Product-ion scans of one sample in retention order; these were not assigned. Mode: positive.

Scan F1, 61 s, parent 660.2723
81.0334   48 / 85.0262   53
97.0288   206 / 98.0312   41
112.0499   46 / 133.0502   86
136.0587   43 / 152.0549   80
165.0554   35 / 174.1094   40
182.1142   56 / 200.1282   142
201.1412   43 / 210.1122   78
211.0595   52 / 215.1041   47
218.1405   94 / 219.1448   59
228.1224   275 / 229.0656   88
233.0629   36 / 246.1340   1000
247.1381   154 / 251.1482   46
259.1229   53 / 260.1518   42
264.1465   115 / 265.1550   41
321.9472   37 / 378.1717   164
393.1202   41 / 510.2150   47
511.2092   34 / 538.0212   63
596.2529   34 / 643.2512   34

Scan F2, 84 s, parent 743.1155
97.0274   31 / 105.0677   61
122.0960   277 / 152.0539   49
176.9944   35 / 195.0733   30
225.1653   33 / 234.9498   32
252.1446   38 / 287.9553   50
301.0198   30 / 336.1227   58
407.7070   36 / 412.2124   28
421.2022   28 / 424.0195   40
478.0014   31 / 480.2208   34
494.7236   33 / 523.1049   42
529.2202   33 / 540.0065   94
543.2514   33 / 545.1012   30
576.6301   33 / 582.0252   36
590.1339   29 / 593.6068   31
602.2759   28 / 605.8229   32
618.1150   30 / 622.0273   1000
623.0289   127 / 624.0337   56
644.0278   44 / 688.3012   29

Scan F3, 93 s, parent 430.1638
113.0479   67 / 120.0785   116
129.1019   108 / 131.0573   80
132.0801   97 / 143.1197   60
155.0761   63 / 167.1178   36
169.0624   35 / 169.1420   40
174.0722   37 / 193.9687   36
198.0895   87 / 200.1203   35
216.1050   72 / 227.0314   38
231.0907   39 / 234.1129   387
235.1143   144 / 235.9807   40
237.0996   34 / 244.1679   34
252.1258   85 / 262.1054   363
263.1144   90 / 280.1181   1000
281.1241   44 / 291.0927   56
295.7784   42 / 309.0926   37
311.0754   36 / 314.9174   37
333.1095   48 / 345.1436   34
361.6729   36 / 412.1620   40

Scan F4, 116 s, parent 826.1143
95.0599   27 / 97.0291   31
127.0871   29 / 146.0583   28
152.0643   26 / 155.0271   33
188.0715   255 / 205.0957   142
206.0920   27 / 211.1144   24
227.0798   33 / 272.1235   25
280.1112   44 / 344.1536   29
410.9622   29 / 451.1400   33
477.9928   42 / 481.1288   40
491.1420   24 / 502.0364   29
509.9523   25 / 539.7070   25
562.1160   28 / 565.8853   33
604.4641   26 / 609.9727   25
622.0255   1000 / 622.1377   48
622.4332   31 / 623.0295   229
624.0395   27 / 678.6145   31
700.0924   31 / 738.3772   25
756.2156   25 / 771.1570   25

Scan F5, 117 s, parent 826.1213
130.0654   27 / 144.0840   60
159.0918   25 / 188.0700   329
205.0956   82 / 404.1136   21
463.5600   20 / 540.0058   33
622.0313   1000 / 623.0363   227
675.7576   21 / 697.6203   23
797.1210   22

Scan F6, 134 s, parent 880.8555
112.0496   117 / 138.0532   154
152.0562   167 / 168.0693   133
190.0661   98 / 258.1094   315
259.1075   124 / 286.1389   128
509.1886   102 / 511.2594   139
539.2018   96 / 568.2782   278
568.5664   96 / 598.2448   130
612.2809   120 / 622.0353   128
659.7745   146 / 660.2889   124
672.7834   96 / 679.3178   152
709.3380   152 / 762.8030   113
775.3520   183 / 776.3737   107
787.8155   404 / 788.3262   415
788.8258   206 / 789.3162   191
793.8593   98 / 807.7050   104
819.6073   119 / 846.9112   137
860.8723   119 / 875.3625   100
878.3936   124 / 880.8577   1000

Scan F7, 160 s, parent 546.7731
84.0798   127 / 86.0597   31
86.0976   108 / 102.0548   31
104.0519   111 / 115.0860   37
116.0724   37 / 120.0815   36
129.1012   170 / 130.0649   37
132.0797   42 / 136.0736   32
146.0589   156 / 159.0926   196
183.1490   277 / 188.0706   1000
189.0812   122 / 205.0974   400
206.0979   39 / 211.1460   123
215.1245   32 / 217.0836   65
240.1333   40 / 316.1355   45
318.1804   94 / 325.6625   47
345.1763   42 / 350.1867   34
374.1857   48 / 384.1784   35
415.2321   139 / 444.2288   52
446.2266   38 / 462.2363   85
529.2605   47 / 530.2686   55

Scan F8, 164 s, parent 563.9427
86.0963   321 / 143.1201   101
156.0857   90 / 157.0951   139
159.0903   153 / 161.1025   125
183.1485   385 / 184.1505   118
187.0858   182 / 188.0703   1000
201.1213   125 / 202.1338   87
205.0969   297 / 211.1425   191
229.1567   168 / 231.1148   92
248.1342   139 / 258.1576   89
263.1408   137 / 280.0978   102
285.1967   106 / 328.8708   92
337.1864   102 / 348.0605   94
361.1911   94 / 365.1916   97
365.2321   90 / 370.1967   94
442.2438   89 / 443.7806   109
463.2638   97 / 484.8398   108
500.2976   198 / 504.9124   104
518.5206   101 / 562.3044   161

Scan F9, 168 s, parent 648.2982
102.0508   102 / 110.0673   88
219.1471   255 / 227.1194   109
229.1574   137 / 244.1086   88
247.1031   109 / 247.1416   131
311.1665   102 / 372.1525   91
400.0634   96 / 429.8502   87
431.6993   146 / 448.7074   90
481.7782   99 / 498.1882   98
530.2637   88 / 549.2682   126
549.5907   186 / 556.2029   88
568.3293   88 / 572.2738   420
572.6060   231 / 595.3192   107
600.6369   164 / 600.9610   203
601.3080   98 / 615.6328   320
615.9747   1000 / 616.3113   424
616.6514   120 / 616.9773   129
618.3198   94 / 646.0154   107
646.2878   96 / 648.2941   142

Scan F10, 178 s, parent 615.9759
85.0299   393 / 104.0524   411
147.0772   393 / 153.1009   383
185.1243   430 / 204.0845   411
207.1176   561 / 217.1351   430
219.1482   411 / 238.1541   374
263.1397   1000 / 298.1109   448
302.9896   383 / 305.0844   495
318.1866   374 / 335.1930   458
338.2035   514 / 355.9305   430
366.6596   383 / 374.9913   448
377.1348   439 / 418.1305   542
430.7495   411 / 439.2688   430
463.1880   448 / 482.4809   430
483.2527   439 / 484.2961   430
517.7774   458 / 542.2820   495
544.2936   374 / 560.1938   467
572.9428   533 / 573.2847   402
603.9848   411 / 609.2403   617

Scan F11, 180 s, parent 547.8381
86.0970   773 / 120.0856   199
141.1000   99 / 169.1311   117
181.0982   99 / 183.1492   473
195.0203   124 / 211.0793   99
211.1481   251 / 229.1546   99
230.1188   177 / 231.1665   246
252.1312   107 / 264.1407   112
268.1573   102 / 283.1317   104
288.1340   159 / 313.6977   383
314.8959   154 / 328.1864   122
349.1801   117 / 351.9760   104
353.2237   109 / 354.2272   129
362.2147   376 / 376.2173   1000
376.7077   192 / 410.6777   127
416.2313   134 / 418.7562   147
431.5054   102 / 453.7303   139
462.2852   119 / 463.2883   104
469.1280   117 / 542.2171   114

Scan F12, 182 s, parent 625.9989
540.0073   23 / 541.0071   32
622.0264   235 / 623.0327   1000
624.0316   222

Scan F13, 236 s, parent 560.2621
140.0672   33 / 149.0083   30
152.1442   28 / 201.1284   22
214.0833   24 / 270.1676   33
303.1439   31 / 321.2211   28
336.2596   23 / 337.2480   28
353.9954   17 / 356.1641   25
363.2462   21 / 369.1522   17
371.0274   17 / 382.8703   23
402.2441   44 / 406.1492   19
410.9625   32 / 414.8527   19
438.8193   25 / 445.2216   37
451.0784   29 / 467.1485   19
495.2563   17 / 524.2331   71
525.3568   19 / 539.2330   36
544.2469   20 / 557.2534   19
558.2333   59 / 558.4611   16
560.2628   1000

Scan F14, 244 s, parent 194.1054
77.0371   78 / 81.0340   71
83.0829   57 / 95.0862   50
104.0529   116 / 105.0418   114
107.0485   656 / 107.9564   102
118.9375   66 / 135.0424   1000
136.0486   69 / 136.9257   55
163.1242   130 / 164.9998   100
168.9293   81 / 171.0118   104

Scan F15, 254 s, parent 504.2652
86.0953   65 / 126.9500   52
145.1036   51 / 169.1367   41
180.9294   33 / 185.0953   42
195.1158   71 / 244.9152   41
248.1387   40 / 251.0128   34
262.0932   45 / 264.7788   36
269.0676   36 / 279.1743   34
286.0918   39 / 292.9251   43
323.1478   55 / 340.8279   43
341.4063   29 / 358.1075   48
360.8859   39 / 389.7356   49
406.2397   43 / 422.2408   63
436.0537   43 / 442.2604   60
446.8621   34 / 458.2444   40
460.2682   33 / 469.2458   55
476.2816   46 / 486.2450   192
487.2712   30 / 504.2656   1000

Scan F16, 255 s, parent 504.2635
149.0978   70 / 213.1594   54
220.9297   62 / 251.0801   97
268.1528   64 / 278.8975   76
296.0388   87 / 319.0969   68
331.1003   81 / 349.9680   87
366.8342   56 / 379.9278   74
383.7532   58 / 388.9305   76
404.3646   66 / 411.2124   70
427.2062   68 / 428.8619   64
429.8302   46 / 441.2618   83
448.1350   72 / 454.2947   70
456.3236   62 / 464.0585   85
467.5327   167 / 469.2654   85
472.9805   62 / 485.2210   85
486.2511   123 / 487.2578   91
501.9845   66 / 502.3071   119
504.2640   1000

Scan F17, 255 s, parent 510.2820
99.9882   70 / 133.0664   47
141.0984   50 / 153.0575   80
177.0883   35 / 190.1539   54
196.8976   54 / 244.0521   57
250.9340   45 / 294.9158   44
309.1159   51 / 318.8813   58
334.8207   32 / 339.1201   51
346.1800   77 / 355.8210   34
366.8713   51 / 374.8075   35
383.0131   58 / 401.9162   58
421.1565   42 / 422.1880   34
424.8225   73 / 445.2472   50
446.2263   50 / 452.2254   48
461.2092   50 / 463.0192   48
466.7066   38 / 472.2381   41
484.9253   47 / 488.6880   88
495.2473   67 / 506.2474   54
507.2747   102 / 510.2802   1000

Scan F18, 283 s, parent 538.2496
80.9482   38 / 194.9361   105
206.9255   63 / 216.0183   70
293.1364   91 / 304.9081   69
306.8673   42 / 309.8954   70
317.0704   48 / 320.8853   69
330.9341   69 / 364.0574   78
372.8748   53 / 384.2632   42
387.1145   48 / 399.1943   57
414.9918   61 / 415.0584   67
422.9416   42 / 426.0020   61
428.8074   74 / 432.7959   61
438.8818   40 / 444.8328   61
454.8213   97 / 505.2072   48
520.2406   240 / 520.6423   124
538.2549   1000

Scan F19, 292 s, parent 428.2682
147.1174   46 / 159.1152   26
199.1488   21 / 213.1643   29
245.1539   44 / 259.1677   28
337.2505   32 / 355.2628   1000
356.2657   275 / 357.2690   47
373.2726   49 / 374.2799   20
411.2220   44

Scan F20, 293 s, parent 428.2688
145.1010   21 / 147.1158   23
159.1146   25 / 199.1485   36
209.1321   21 / 213.1609   21
227.1429   25 / 241.1933   21
245.1534   41 / 247.1710   25
337.2551   36 / 355.2625   1000
356.2662   243 / 357.2679   44
373.2764   57 / 393.2159   32
411.2174   40

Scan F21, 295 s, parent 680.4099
86.0670   31 / 152.0560   31
227.1848   33 / 229.1264   39
268.1802   31 / 273.1422   31
338.2473   33 / 339.2551   38
355.2633   1000 / 356.2630   343
357.2614   67 / 373.2749   299
374.2842   48 / 375.2784   44
411.4801   32 / 419.2638   55
419.7726   42 / 428.2641   39
429.2982   44 / 437.2787   31
437.7800   42 / 447.2495   66
448.2532   60 / 456.7424   31
457.7429   34 / 465.2533   174
466.2495   37 / 545.8098   40
594.1808   32 / 605.3900   31
605.9042   49 / 615.8629   33
633.4200   67 / 651.8823   55
662.8508   33 / 665.3978   31

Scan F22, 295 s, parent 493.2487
82.9433   56 / 83.0581   100
119.0845   58 / 213.1563   48
217.1546   47 / 351.2443   47
355.2625   72 / 356.2022   51
357.1695   45 / 361.2367   62
374.0168   54 / 385.1953   52
388.7084   68 / 393.2100   104
393.7101   56 / 402.2128   66
411.2217   279 / 412.2335   142
417.2381   71 / 419.2403   62
429.2278   271 / 429.7360   47
430.2324   60 / 431.2766   502
432.2781   64 / 435.2512   92
447.2408   832 / 448.2401   318
449.2836   67 / 456.2537   138
465.2501   1000 / 466.2600   379
467.2585   101 / 473.2684   62
483.2650   174 / 484.2687   186

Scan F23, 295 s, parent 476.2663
90.9788   41 / 147.1129   47
197.0787   35 / 217.2457   48
221.1551   36 / 227.1864   41
248.1669   37 / 261.1930   36
263.0703   39 / 319.2423   37
355.2611   636 / 356.2653   126
395.2419   45 / 410.7690   41
412.1810   37 / 417.2384   54
429.2313   127 / 430.2382   65
430.7760   40 / 431.2751   84
432.2816   255 / 433.2340   42
433.2869   58 / 439.2325   43
446.8914   33 / 447.2440   427
448.2456   52 / 449.2534   45
451.2494   47 / 453.2592   41
465.2525   1000 / 466.2584   236
467.7627   44 / 469.2550   45
470.2449   41 / 473.3029   43

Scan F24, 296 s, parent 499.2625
84.0424   26 / 135.1176   29
152.0395   36 / 152.9472   33
163.1276   27 / 208.0665   32
211.1747   41 / 262.1061   27
276.9711   47 / 295.2283   42
334.6723   28 / 335.1520   28
355.2608   73 / 395.0112   27
401.1784   28 / 410.7043   41
416.1215   29 / 421.2337   43
435.2485   27 / 445.2407   47
446.2234   40 / 447.2018   27
447.2446   31 / 451.2444   38
453.2580   1000 / 454.2626   292
455.2622   84 / 456.2606   46
456.7557   47 / 457.7472   31
465.2505   30 / 467.7635   30
469.2456   33 / 471.2708   104
472.2701   28 / 472.8826   28

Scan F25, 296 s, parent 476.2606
140.0727   68 / 141.0851   59
159.1160   60 / 175.1485   47
191.1447   48 / 213.1302   43
215.1842   49 / 227.1872   54
245.1496   45 / 246.1557   43
259.1708   86 / 270.1442   45
285.1814   47 / 308.9844   58
327.2307   50 / 355.2639   1000
356.2694   239 / 357.2715   194
370.1949   56 / 410.7558   68
419.2195   90 / 424.4256   54
432.2850   378 / 433.2850   65
434.2872   89 / 438.1661   60
438.2476   47 / 446.2198   74
447.2073   52 / 447.2411   263
448.2441   262 / 453.2588   56
457.2560   53 / 465.2541   611
466.2575   216 / 467.2556   73

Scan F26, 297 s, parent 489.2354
80.9486   385 / 82.9484   191
145.0992   276 / 173.1054   80
174.1333   78 / 179.0350   117
214.1652   117 / 273.1403   85
308.1064   83 / 309.2517   129
321.9535   87 / 349.1687   90
355.2649   168 / 364.2923   87
385.6967   88 / 394.8289   106
400.0817   74 / 411.2190   288
429.2299   350 / 431.2753   1000
432.2837   99 / 433.2351   117
434.2476   178 / 437.2016   78
439.2033   101 / 447.2413   595
447.7414   94 / 448.2054   83
453.2730   120 / 454.2664   102
456.2410   76 / 465.2520   749
466.2448   187 / 469.2379   87
471.2758   120 / 483.2652   334

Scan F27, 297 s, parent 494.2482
82.9456   150 / 120.0638   60
305.2209   54 / 335.2466   63
339.1508   64 / 375.1861   70
393.2071   111 / 399.2232   54
402.2075   60 / 411.2215   214
411.7137   66 / 417.1987   70
420.2278   86 / 420.7328   103
429.2332   316 / 431.2770   121
432.2802   94 / 434.2713   64
435.2457   54 / 436.1730   60
438.2356   60 / 442.9848   53
447.2407   1000 / 447.7346   81
448.2458   153 / 449.2420   71
453.2624   193 / 453.8656   81
456.2456   90 / 465.2488   858
466.2590   440 / 467.2631   59
469.8464   54 / 483.2575   136
484.2344   54 / 484.2835   59

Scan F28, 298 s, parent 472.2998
119.0825   126 / 121.1038   94
179.0782   108 / 203.1781   66
211.0703   154 / 219.1375   78
227.1476   70 / 227.1810   86
241.0993   72 / 263.1799   66
278.2225   70 / 327.0883   98
327.2042   62 / 350.0125   68
355.2619   330 / 356.2647   214
357.2762   80 / 365.1893   60
383.0035   88 / 395.2339   92
411.0023   68 / 412.3005   50
418.2383   76 / 429.2158   56
430.0118   48 / 431.2263   100
431.2758   1000 / 432.2778   238
435.8876   70 / 437.2514   142
447.2471   206 / 449.2399   84
449.2812   132 / 452.3059   88
454.2945   70 / 465.2441   306

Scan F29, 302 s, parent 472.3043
80.9488   84 / 87.0256   80
125.0526   86 / 136.9203   53
150.9342   84 / 161.1344   62
171.0459   80 / 178.9841   55
206.9315   139 / 213.1644   75
249.9020   71 / 251.0434   58
259.1716   77 / 287.1004   100
294.9739   100 / 305.1460   60
310.8710   84 / 346.9899   75
364.0231   95 / 373.2604   80
382.8515   71 / 397.2747   73
410.2927   60 / 414.2685   51
414.3034   51 / 419.0020   135
431.2378   102 / 431.2811   369
432.2792   66 / 437.2620   97
449.2626   77 / 449.2826   82
454.2962   97 / 456.3064   80
472.3094   1000

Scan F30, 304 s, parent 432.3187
90.9762   500 / 144.9876   434
149.1362   710 / 159.1155   263
161.1320   710 / 162.9192   395
164.9252   526 / 171.1139   355
177.0085   342 / 178.1646   395
208.0083   276 / 215.1802   487
216.1842   658 / 257.2444   408
258.9105   434 / 261.1670   369
264.2692   329 / 265.0113   566
265.8953   540 / 295.2497   658
296.9944   329 / 322.2628   461
333.9658   395 / 339.2743   303
340.2685   395 / 355.2657   316
364.1061   369 / 381.3979   698
385.0606   276 / 394.7756   290
409.0412   605 / 414.3098   1000
415.3033   618

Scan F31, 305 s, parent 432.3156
105.0689   472 / 107.0865   161
119.0871   217 / 140.9720   168
144.9901   317 / 145.0967   224
147.1193   261 / 152.0598   199
159.1157   286 / 163.0154   255
171.1200   304 / 183.9622   236
187.1535   174 / 198.1155   205
199.1508   211 / 201.1696   199
215.1810   298 / 229.1553   217
229.1927   174 / 243.1697   217
246.9757   143 / 250.9377   273
257.1982   267 / 257.2217   317
269.8209   174 / 288.8282   161
303.1631   205 / 339.2721   1000
340.2736   193 / 367.1693   255
369.2177   211 / 396.2578   168

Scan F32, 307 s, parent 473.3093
128.1053   219 / 132.9240   226
191.0383   226 / 226.9487   190
233.0701   285 / 247.9694   307
258.9039   248 / 268.0043   292
270.9796   219 / 271.9307   263
311.1391   233 / 336.8241   285
356.1509   219 / 359.8607   285
393.1700   233 / 394.8493   321
397.2813   562 / 398.2704   212
399.2561   241 / 412.2729   409
414.2283   328 / 431.2833   153
454.3110   190 / 460.1792   263
470.3251   263 / 471.3324   190
473.3116   1000

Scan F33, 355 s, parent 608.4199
147.1155   22 / 149.1317   25
161.1338   25 / 163.1487   23
195.1382   34 / 207.1387   20
215.1784   23 / 247.1678   25
261.1813   29 / 275.2004   31
321.2611   41 / 339.2682   52
357.2786   1000 / 358.2835   212
359.2830   27 / 394.2686   21
403.2664   40 / 412.7793   21
413.2368   29 / 431.2458   151
432.2505   53 / 449.2587   246
450.2618   59 / 467.2675   105
468.2711   56 / 608.4163   22

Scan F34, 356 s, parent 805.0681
357.2791   29 / 415.2820   1000
416.2853   217 / 417.2884   28
433.2928   159 / 434.2960   36
608.4187   30

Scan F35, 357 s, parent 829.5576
184.0696   70 / 212.1074   22
297.2648   21 / 415.2801   119
416.2889   34 / 433.1407   22
433.2549   22 / 433.2938   31
437.1931   340 / 437.2638   1000
438.2032   58 / 438.2670   227
439.2282   23 / 439.2742   66
455.2761   38 / 456.2804   22
627.3984   29 / 757.5176   37
758.5120   31 / 825.5592   52
826.5556   24 / 827.5375   56
829.5555   163

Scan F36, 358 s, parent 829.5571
184.0749   108 / 249.2849   25
387.2275   20 / 415.2829   164
416.2905   46 / 432.2552   27
433.2936   54 / 434.3054   21
437.1966   483 / 437.2634   1000
438.1978   78 / 438.2645   170
439.2710   33 / 441.8699   21
449.2344   23 / 455.2808   70
557.2729   22 / 620.3842   27
628.4122   23 / 628.9065   30
633.9214   30 / 635.8844   28
636.8773   21 / 637.8802   20
755.4824   31 / 757.5307   49
758.5175   31 / 776.0491   22
825.5431   64 / 826.5458   26
827.5309   35 / 829.5613   219

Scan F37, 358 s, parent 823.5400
83.0844   66 / 86.1008   63
106.9661   57 / 125.1337   60
184.0727   111 / 340.2730   63
358.2828   52 / 411.1834   82
413.2234   74 / 415.2872   49
416.2729   52 / 431.2091   62
431.2475   356 / 431.2807   178
433.2864   88 / 437.1953   55
437.2642   618 / 439.2692   56
440.2452   60 / 448.2415   52
449.2585   527 / 450.2625   131
467.2697   364 / 467.6605   70
468.2750   155 / 600.3751   56
600.8981   60 / 609.3853   63
618.3528   51 / 618.3939   70
619.3753   74 / 627.3854   81
627.8910   130 / 628.4137   52
648.4144   63 / 823.5358   1000

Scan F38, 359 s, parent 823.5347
107.0864   49 / 184.0775   89
185.0789   84 / 215.1805   60
357.2781   48 / 415.3036   48
428.3051   60 / 431.2536   304
432.2762   86 / 432.9999   46
437.2625   530 / 443.8809   40
449.2184   63 / 449.2617   318
450.2731   80 / 466.1472   48
467.2666   173 / 469.2693   49
480.5808   49 / 506.2371   40
527.2517   65 / 573.2344   50
600.2798   43 / 609.3713   60
618.9435   58 / 619.4270   75
623.1594   48 / 625.2948   46
625.9583   48 / 626.3839   43
627.8885   132 / 685.8698   51
757.1997   65 / 762.9690   45
775.4557   43 / 823.5396   1000

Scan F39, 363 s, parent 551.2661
125.0208   81 / 129.9767   78
138.1389   58 / 156.9451   78
205.9515   87 / 243.2049   72
261.1820   45 / 274.2797   52
278.8949   114 / 297.1010   92
358.2884   144 / 366.1982   72
410.6591   56 / 415.2728   52
416.1879   83 / 431.2395   99
432.2401   92 / 437.2578   1000
438.2692   282 / 443.2594   65
468.2723   47 / 489.2403   67
505.2380   128 / 506.2502   61
515.1708   65

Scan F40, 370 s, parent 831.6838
82.9472   56 / 86.0970   240
128.9520   49 / 144.0693   56
184.0417   49 / 184.0737   1000
185.0217   51 / 188.9168   53
216.9159   53 / 217.0824   70
226.9520   184 / 232.1060   68
270.9773   56 / 272.9798   87
285.1697   78 / 300.9081   77
352.9039   107 / 362.9625   71
468.8532   75 / 479.2701   49
480.1907   56 / 488.8676   54
493.8363   58 / 505.2486   63
546.8541   60 / 554.9556   65
567.5413   49 / 585.1896   77
600.7346   73 / 627.1332   82
652.8245   78 / 665.1748   53
698.9090   49 / 750.7264   56
819.2014   58 / 829.0046   71

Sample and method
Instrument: maXis
Sample: extract: methanol; medium: fecal culture medium with bile salts; method: polar C18 reverse phase, positive ESI, maXis Q-ToF; strain: Gardnerella vaginalis JCP8151A; run type: medium control; time: 72 h anaerobic incubation
Title: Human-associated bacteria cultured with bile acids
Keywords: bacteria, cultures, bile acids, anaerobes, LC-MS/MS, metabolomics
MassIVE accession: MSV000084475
